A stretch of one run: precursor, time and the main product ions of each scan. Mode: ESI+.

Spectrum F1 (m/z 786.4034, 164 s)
#mz	Rel. Int.
173.1286	17
181.0978	15
182.1020	6
201.1221	11
223.0833	6
223.1216	9
249.1011	24
250.1063	5
266.1291	13
268.1190	6
275.0823	5
284.1391	12
311.1064	6
324.1927	16
325.1979	9
327.1981	6
328.1288	100
329.1337	16
332.2131	5
459.2806	12
497.2313	6
786.4010	26

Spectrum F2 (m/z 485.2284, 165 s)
#mz	Rel. Int.
180.1016	5
423.2274	23
424.2299	7
467.2176	9
482.2649	100
483.2672	34
485.2289	5

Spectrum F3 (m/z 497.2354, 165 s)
#mz	Rel. Int.
437.2365	13
495.2412	100
497.2373	22

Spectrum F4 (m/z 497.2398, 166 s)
#mz	Rel. Int.
437.2361	12
495.2408	100
497.2393	9

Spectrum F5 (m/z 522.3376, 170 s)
#mz	Rel. Int.
89.0597	54
133.0854	52
177.1113	24
221.1372	8
265.1637	4
503.3058	100
504.3093	23
505.3105	5
520.3321	90
522.3377	5

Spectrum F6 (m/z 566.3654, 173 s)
#mz	Rel. Int.
89.0598	38
133.0854	39
177.1113	16
221.1369	5
547.3323	70
548.3345	18
549.3387	4
564.3588	100
566.3646	6

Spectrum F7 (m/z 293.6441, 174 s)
#mz	Rel. Int.
89.0599	7
145.0167	27
161.0667	16
163.0272	21
174.0747	16
181.0401	12
183.0797	13
189.0445	30
196.0849	15
207.0533	39
208.0571	6
218.1002	20
225.0643	7
227.1038	19
233.0675	23
240.1126	11
249.1169	41
251.0796	62
259.0853	15
271.1300	100
277.0964	44
278.1011	7

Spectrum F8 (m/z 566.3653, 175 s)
#mz	Rel. Int.
89.0599	33
133.0855	34
177.1116	15
221.1374	6
547.3328	71
548.3359	19
564.3597	100
566.3654	7

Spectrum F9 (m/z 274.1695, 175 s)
#mz	Rel. Int.
80.0553	13
87.0447	6
89.0604	100
91.0550	35
102.0685	39
107.0711	6
120.0743	5
124.0824	27
133.0859	75
134.0894	5
137.0586	51
142.0910	6
144.0439	5
146.0979	13
155.0983	24
164.1036	9
164.9977	17
177.1124	27
178.1131	8
183.1436	5
221.1407	6
228.1377	5

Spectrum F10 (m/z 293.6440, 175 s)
#mz	Rel. Int.
89.0609	10
139.0509	7
145.0167	19
152.0607	14
161.0639	17
163.0259	21
174.0747	15
183.0781	22
189.0429	18
196.0836	25
205.0898	11
207.0522	46
218.0972	21
227.1042	11
233.0698	35
234.0713	9
240.1105	8
249.1181	29
251.0798	71
259.0858	16
271.1301	100
277.0966	49

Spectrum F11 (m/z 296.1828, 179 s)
#mz	Rel. Int.
80.0544	21
87.0449	5
89.0599	100
90.0632	6
102.0674	31
124.0804	31
133.0852	81
146.0933	12
155.0986	18
177.1116	30
221.1364	6

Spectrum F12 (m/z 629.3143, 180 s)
#mz	Rel. Int.
315.1586	2
569.3138	7
570.3146	3
627.3191	38
629.3153	100

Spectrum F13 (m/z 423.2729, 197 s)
#mz	Rel. Int.
87.0449	7
89.0598	100
90.0634	6
102.0671	7
124.0798	8
133.0853	81
144.0775	9
155.0994	11
166.0886	15
177.1105	53
188.1018	10
199.1252	20
210.1163	15
221.1367	30
243.1498	14
406.2485	54
406.7512	18
407.2544	8
414.7636	25
415.2599	6
417.2416	25
421.2239	7

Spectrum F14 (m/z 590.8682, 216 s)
#mz	Rel. Int.
89.0597	81
102.0670	8
117.0917	6
124.0809	6
131.0698	7
133.0852	100
134.0880	7
166.0915	7
177.1115	56
188.1031	10
199.1243	13
221.1380	36
232.1292	7
243.1507	23
254.1415	7
265.1647	11
295.6913	9
397.2433	7
582.3560	11
582.8575	7
589.3098	10
590.8671	15

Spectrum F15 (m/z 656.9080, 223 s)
#mz	Rel. Int.
89.0597	77
102.0673	14
103.0373	13
124.0806	19
133.0853	100
134.0889	13
146.0930	14
175.0977	8
177.1126	66
188.1039	7
221.1371	36
232.1298	14
243.1170	7
243.1513	12
265.1624	11
295.6957	10
309.1879	7
648.3864	12
653.3759	7
654.2793	7
655.3489	16
656.9099	15

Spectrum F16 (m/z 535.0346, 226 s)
#mz	Rel. Int.
89.0584	6
142.0691	4
183.9525	12
188.0729	25
189.0716	4
201.9622	11
278.9877	9
293.9568	9
301.9817	13
302.9880	82
303.9933	13
304.9867	5
311.9695	8
319.9901	12
320.9874	6
347.9630	4
348.9759	37
349.9794	9
350.9799	6
533.0398	7
533.2800	4
535.0347	100

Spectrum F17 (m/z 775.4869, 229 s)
#mz	Rel. Int.
89.0598	46
133.0852	90
143.0690	24
155.0981	31
175.0948	25
177.1142	59
245.1533	22
270.1441	45
280.1282	39
291.1768	23
303.1713	26
324.1235	23
395.2280	39
468.2439	24
594.3357	24
739.3707	25
757.3997	31
758.3877	41
766.9691	27
767.4766	61
769.4547	22
775.4843	100

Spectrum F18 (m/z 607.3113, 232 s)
#mz	Rel. Int.
89.0586	18
133.0853	10
168.1044	14
180.1026	90
181.1028	8
255.1496	8
257.1286	34
258.1327	9
275.1338	6
285.1212	8
301.1528	7
303.1316	35
303.1699	22
304.1371	6
315.1330	29
317.1490	100
318.1521	29
319.1583	9
482.2352	22
483.2297	6
485.2776	7
607.3152	54

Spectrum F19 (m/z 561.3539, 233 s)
#mz	Rel. Int.
80.0569	12
87.0450	11
89.0604	100
102.0685	17
124.0810	23
133.0847	89
134.0908	10
146.0927	20
155.0980	20
166.0891	12
168.1068	11
177.1105	80
199.1267	17
210.1141	10
215.1260	26
221.1389	43
232.1245	11
243.1525	21
265.1655	20
283.1725	12
301.8422	12
479.2631	12

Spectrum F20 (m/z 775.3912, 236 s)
#mz	Rel. Int.
210.1262	41
226.1228	27
268.1335	30
270.1469	84
271.1483	27
280.1328	56
284.1264	43
286.1434	36
296.1281	25
303.1697	94
309.1779	19
344.1692	31
345.1796	32
358.1299	20
395.2314	100
411.2275	64
412.2273	22
470.2654	23
483.2148	29
595.3530	22
757.3792	19
775.3839	30

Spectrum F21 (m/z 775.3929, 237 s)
#mz	Rel. Int.
210.1260	21
226.1239	24
268.1352	27
270.1484	63
280.1364	19
286.1431	63
287.1461	15
296.1272	34
303.1693	100
343.1693	18
344.1701	24
345.1819	37
395.2328	52
396.2359	16
411.2283	91
412.2322	28
421.2117	22
470.2658	28
483.2147	40
595.3495	32
596.3505	21
775.3983	29

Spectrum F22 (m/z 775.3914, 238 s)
#mz	Rel. Int.
226.1215	23
268.1326	14
270.1454	23
280.1332	12
285.1342	10
286.1424	59
296.1273	30
303.1704	100
304.1744	20
345.1826	19
358.1307	23
395.2328	39
411.2267	87
412.2306	27
421.2132	22
470.2667	23
483.2120	35
484.2145	13
595.3488	39
757.3814	13
773.3843	11
775.3939	55

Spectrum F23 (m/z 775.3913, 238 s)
#mz	Rel. Int.
226.1220	30
268.1341	28
286.1418	78
287.1458	21
296.1278	44
303.1693	99
304.1744	15
345.1796	30
358.1237	15
395.2321	22
411.2272	100
412.2302	33
421.2119	23
422.2147	14
470.2643	27
483.2121	45
484.2138	11
595.3462	45
596.3542	16
757.3824	12
773.3851	11
775.3940	59

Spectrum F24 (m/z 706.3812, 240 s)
#mz	Rel. Int.
210.1192	11
215.1276	20
322.1664	18
324.1692	13
338.1838	11
343.1630	12
396.1934	22
450.2605	13
497.2752	11
509.2878	11
537.3098	34
538.3361	11
563.2834	14
565.3027	100
566.3028	38
662.3898	85
663.3890	43
688.3582	11
690.3876	63
691.3892	19
704.4020	15
706.3785	52

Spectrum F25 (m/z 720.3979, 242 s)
#mz	Rel. Int.
201.1306	3
215.1290	4
259.1437	9
343.1635	4
366.2160	5
384.2274	3
425.2298	3
426.2391	7
477.2774	4
491.3015	3
533.3143	3
551.3243	23
552.3192	6
577.3072	10
578.3097	5
674.3986	4
676.4067	72
677.4076	36
678.4155	10
717.3710	3
718.3754	10
720.3974	100

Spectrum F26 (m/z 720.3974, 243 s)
#mz	Rel. Int.
180.1003	8
259.1414	17
323.1821	4
343.1656	6
355.1684	4
425.2281	7
426.2460	4
477.2871	5
491.3030	4
551.3216	29
552.3209	7
577.2986	15
578.3029	5
674.3929	5
676.4073	100
677.4087	26
678.4198	9
718.3698	5
718.4119	5
720.3960	93

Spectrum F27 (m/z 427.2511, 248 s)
#mz	Rel. Int.
83.0853	58
86.0967	51
126.0963	73
131.0852	37
161.1055	35
163.1149	56
165.1300	47
166.0884	50
180.0968	37
242.1291	32
243.1124	52
248.1188	44
260.1667	35
285.1234	68
305.1670	51
357.1753	32
365.1512	49
391.2327	60
414.1953	36
418.6751	42
425.1759	100
425.2494	66

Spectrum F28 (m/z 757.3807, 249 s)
#mz	Rel. Int.
210.1243	12
268.1335	100
269.1375	20
270.1461	13
280.1335	25
281.1369	17
285.1599	21
301.1534	53
303.1707	18
343.1646	25
344.1739	90
345.1748	18
393.2156	11
395.2283	23
403.2022	19
446.2137	9
468.2454	15
469.2574	21
593.3316	21
632.3027	15
743.3680	8
757.3848	21

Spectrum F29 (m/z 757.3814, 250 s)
#mz	Rel. Int.
210.1254	24
252.1390	20
268.1333	76
270.1463	73
280.1320	85
281.1330	17
285.1620	17
301.1542	28
303.1691	100
343.1639	31
344.1725	68
345.1787	26
395.2339	91
396.2342	23
403.2008	17
405.2202	16
467.2248	22
470.2644	22
593.3384	24
594.3383	15
595.3492	34
757.3826	41

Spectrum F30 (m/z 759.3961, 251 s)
#mz	Rel. Int.
210.1263	23
252.1383	13
268.1334	9
270.1483	81
271.1523	14
280.1324	77
281.1349	16
303.1703	96
304.1718	22
342.1319	17
344.1708	9
345.1800	32
395.2319	100
396.2348	28
405.2166	38
467.2176	27
468.2210	10
470.2651	25
595.3492	45
596.3506	18
757.3787	9
759.3983	61

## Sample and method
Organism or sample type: Homo sapiens
Acquired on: maXis
Study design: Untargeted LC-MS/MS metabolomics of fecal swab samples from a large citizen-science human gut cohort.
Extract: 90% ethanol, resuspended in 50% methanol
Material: feces
Clinical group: unhealthy (not otherwise specified)
Dataset: AmericanGut3K dataset
